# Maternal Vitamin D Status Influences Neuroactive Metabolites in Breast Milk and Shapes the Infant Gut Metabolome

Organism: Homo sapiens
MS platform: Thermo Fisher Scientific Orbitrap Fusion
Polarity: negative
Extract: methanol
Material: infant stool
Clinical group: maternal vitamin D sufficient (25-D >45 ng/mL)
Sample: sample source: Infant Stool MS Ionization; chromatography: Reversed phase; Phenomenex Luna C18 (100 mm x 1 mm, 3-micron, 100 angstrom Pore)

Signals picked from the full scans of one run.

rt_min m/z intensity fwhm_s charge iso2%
19.69 116.9285 3.6e5 13 - -
19.73 480.2139 1.4e5 9 1 -
19.80 424.2467 2.5e5 9 1 -
19.84 512.2994 2.6e5 10 1 4
19.87 487.2371 5.3e5 15 - -
19.89 383.3276 1.5e5 9 1 5
19.89 488.2404 1.4e5 15 1 3
19.91 411.1844 1.3e6 27 1 -
19.98 531.2998 6.8e5 25 1 5
19.98 547.2948 2.3e5 15 1 5
20.07 293.1758 5.3e5 9 1 1
20.11 168.9894 7.5e5 15 - -
20.11 116.9285 3.8e5 21 - -
20.19 116.9284 3.7e5 11 - -
20.22 445.1900 2.1e5 14 1 4
20.34 437.2908 7.9e6 10 1 4
20.34 391.2851 5.0e5 10 1 -
20.34 459.2727 1.8e5 12 1 4
20.44 471.2421 3.6e5 27 - -
20.48 168.9894 8.9e5 12 - -
20.48 367.1580 2.1e5 28 - -
20.53 116.9285 4.0e5 14 - -
20.75 481.3534 2.3e5 11 1 6
20.78 435.2750 1.0e6 9 1 -
20.78 438.2624 1.7e5 9 1 -
20.91 168.9894 1.3e6 83 - -
20.98 429.1950 2.2e5 17 1 3
21.02 212.9792 1.2e6 125 1 -
21.02 116.9285 3.9e5 20 - -
21.03 397.2051 6.0e5 28 - -
21.13 411.1844 1.4e5 41 - -
21.24 116.9285 4.0e5 7 - -
21.26 500.2687 3.6e5 17 - -
21.31 469.2264 3.5e5 29 - -
21.37 398.2657 2.8e5 10 1 -
21.48 452.2781 6.7e5 11 1 -
21.56 540.3308 1.7e6 11 1 5
21.72 116.9285 3.9e5 3 - -
21.74 116.9285 4.1e5 8 - -
21.85 277.1445 1.9e5 9 1 -
21.90 452.2782 5.4e6 10 1 -
21.92 454.2840 1.8e5 9 1 2
21.95 116.9285 2.3e5 12 - -
22.00 540.3311 1.4e7 14 1 6
22.08 530.3024 2.0e5 16 - -
22.14 116.9285 2.8e5 2 - -
22.22 116.9285 3.8e5 6 - -
22.23 514.2845 1.8e5 16 - -
22.30 399.1480 4.1e5 26 1 5
22.30 235.9261 2.1e5 97 - -
22.31 207.1026 1.5e5 4 - -
22.35 207.1026 1.9e5 2 1 -
22.37 116.9285 4.2e5 7 - -
22.48 116.9285 4.3e5 9 - -
22.54 478.2938 2.2e5 10 1 -
22.58 515.3048 1.4e5 53 - -
22.67 566.3458 3.1e5 14 1 -
22.71 436.2832 3.4e5 11 1 3
22.73 639.3957 3.7e5 12 1 7
22.82 116.9285 4.1e5 3 - -
22.84 116.9284 4.4e5 3 - -
22.87 116.9285 4.4e5 4 - -
22.93 116.9285 4.2e5 3 - -
22.97 116.9284 4.5e5 7 - -
22.99 243.1966 2.9e5 10 - -
23.14 116.9285 4.7e5 8 - -
23.19 116.9285 4.6e5 6 - -
23.25 116.9285 4.4e5 3 - -
23.32 531.2998 2.6e5 36 1 5
23.32 554.3458 2.5e5 10 1 5
23.41 297.2433 2.5e5 11 - -
23.44 116.9284 4.6e5 2 - -
23.48 116.9285 4.5e5 2 - -
23.50 116.9285 4.2e5 2 - -
23.59 116.9285 4.7e5 6 - -
23.78 116.9284 4.8e5 2 - -
23.81 116.9285 4.6e5 6 - -
23.88 265.1480 6.7e5 108 - -
23.96 544.2587 6.2e5 32 - -
24.02 116.9285 4.4e5 2 - -
24.04 545.2620 1.8e5 32 - -
24.05 492.3095 2.5e5 11 1 5
24.06 116.9284 4.7e5 4 - -
24.12 568.3615 3.1e5 12 - -
24.16 295.2277 1.7e5 10 1 2
24.21 537.3282 1.9e5 12 1 6
24.29 462.9631 1.2e6 185 1 -
24.33 116.9285 4.5e5 2 - -
24.35 116.9285 4.8e5 5 - -
24.47 116.9284 4.7e5 3 - -
24.47 418.9732 2.0e5 175 - -
24.50 116.9285 4.7e5 9 - -
24.57 480.3095 3.5e5 11 1 4
24.60 250.1449 1.6e5 10 1 -
24.67 568.3615 3.9e6 12 1 6
24.74 116.9285 3.7e5 7 - -
24.81 116.9284 4.4e5 7 - -
24.87 116.9285 4.5e5 4 - -
24.90 299.2590 1.3e6 10 1 2
24.95 116.9285 4.5e5 5 - -
25.02 116.9285 4.6e5 3 - -
25.09 432.2787 4.0e5 10 1 4
25.11 116.9285 4.6e5 8 - -
25.21 116.9285 4.6e5 6 - -
25.28 384.2752 1.4e5 9 1 5
25.39 464.3145 2.4e5 9 - -
25.40 116.9284 4.8e5 10 - -
25.45 116.9285 4.2e5 4 - -
25.53 297.2433 9.2e5 7 1 2
25.53 116.9285 4.2e5 5 - -
25.53 595.4938 1.8e5 7 1 9
25.71 116.9285 4.5e5 15 - -
25.87 116.9284 4.1e5 3 - -
25.91 485.2214 1.8e5 33 - -
26.09 116.9284 4.2e5 4 - -
26.11 472.2452 2.3e6 45 1 4
26.11 514.2844 3.4e5 37 1 -
26.14 116.9285 4.0e5 7 - -
26.26 116.9285 3.9e5 12 - -
26.29 471.2422 8.2e6 45 - -
26.29 473.2379 3.3e5 42 - -
26.29 411.1844 2.6e5 37 1 5
26.49 116.9285 3.7e5 3 - -
26.56 116.9285 4.0e5 11 - -
26.68 116.9285 3.5e5 2 - -
26.83 271.2280 2.8e5 10 - -
26.87 116.9285 3.7e5 2 - -
27.00 116.9284 4.0e5 3 - -
27.05 144.9234 1.4e5 4 - -
27.23 116.9284 3.4e5 4 - -
27.26 168.9894 5.6e5 102 - -
27.28 116.9285 3.0e5 4 - -
27.37 116.9284 3.3e5 3 - -
27.39 116.9285 2.8e5 2 - -
27.44 116.9285 3.1e5 4 - -
27.47 116.9285 3.0e5 3 - -
27.55 116.9285 3.1e5 5 - -
27.70 116.9285 2.8e5 2 - -
27.91 116.9284 2.7e5 4 - -
27.93 116.9285 2.4e5 4 - -
27.98 116.9285 2.4e5 4 - -
28.13 144.9234 1.4e5 7 - -
28.16 116.9284 2.3e5 4 - -
28.23 116.9285 2.3e5 4 - -
28.29 116.9284 2.2e5 2 - -
28.33 116.9284 2.1e5 6 - -
28.34 115.9206 1.4e5 3 - -
28.47 116.9285 2.0e5 9 - -
28.61 116.9284 1.8e5 4 - -
28.65 115.9206 1.5e5 9 - -
28.75 116.9284 1.9e5 3 - -
28.75 115.9206 1.5e5 4 - -
28.78 144.9234 1.6e5 2 - -
28.81 116.9284 1.5e5 5 - -
28.81 144.9234 1.4e5 7 - -
28.92 144.9234 1.4e5 3 - -
28.93 116.9284 1.5e5 6 - -
28.93 115.9206 1.4e5 2 - -
28.99 115.9206 1.5e5 8 - -
29.07 115.9206 1.7e5 4 - -
29.08 144.9234 1.6e5 8 - -
29.09 116.9284 1.7e5 10 - -
29.20 116.9284 1.4e5 3 - -
29.23 144.9234 1.9e5 4 - -
29.24 115.9206 1.5e5 5 - -
29.27 116.9285 1.4e5 2 - -
29.29 144.9234 2.0e5 5 - -
29.29 100.9335 1.6e5 9 - -
29.34 255.2330 3.3e5 5 1 1
29.34 375.2932 2.2e5 9 1 4
29.34 299.2590 2.1e5 8 1 -
29.34 115.9206 1.9e5 7 - -
29.35 355.1579 1.7e6 11 1 3
29.35 134.8946 3.1e5 13 - -
29.36 617.4817 2.8e5 6 1 7
29.36 519.3908 1.7e5 6 1 5
29.39 115.9206 1.8e5 11 - -
29.40 144.9234 2.1e5 7 1 -
29.47 116.9284 1.6e5 8 - -
29.50 134.8946 1.5e5 1 - -
29.50 100.9335 1.4e5 2 - -
29.52 168.9894 3.4e5 14 - -
29.52 116.9285 1.4e5 3 - -
29.61 144.9234 1.8e5 8 - -
29.61 134.8946 1.8e5 9 - -
29.66 116.9284 1.4e5 6 - -
29.69 115.9206 1.4e5 5 - -
29.71 381.1735 4.3e5 10 - -
29.71 134.8946 1.5e5 9 - -
29.83 116.9284 1.4e5 5 - -
29.88 144.9234 1.4e5 10 - -
29.89 134.8946 1.5e5 10 - -
29.89 115.9206 1.4e5 2 - -
29.93 144.9234 1.5e5 2 - -
30.03 144.9234 1.5e5 3 - -
30.09 116.9284 1.4e5 2 - -
30.21 319.9827 4.8e5 29 - -
30.22 362.9692 1.3e7 42 1 -
30.22 168.9894 3.2e5 50 - -
30.22 144.9234 1.4e5 4 - -
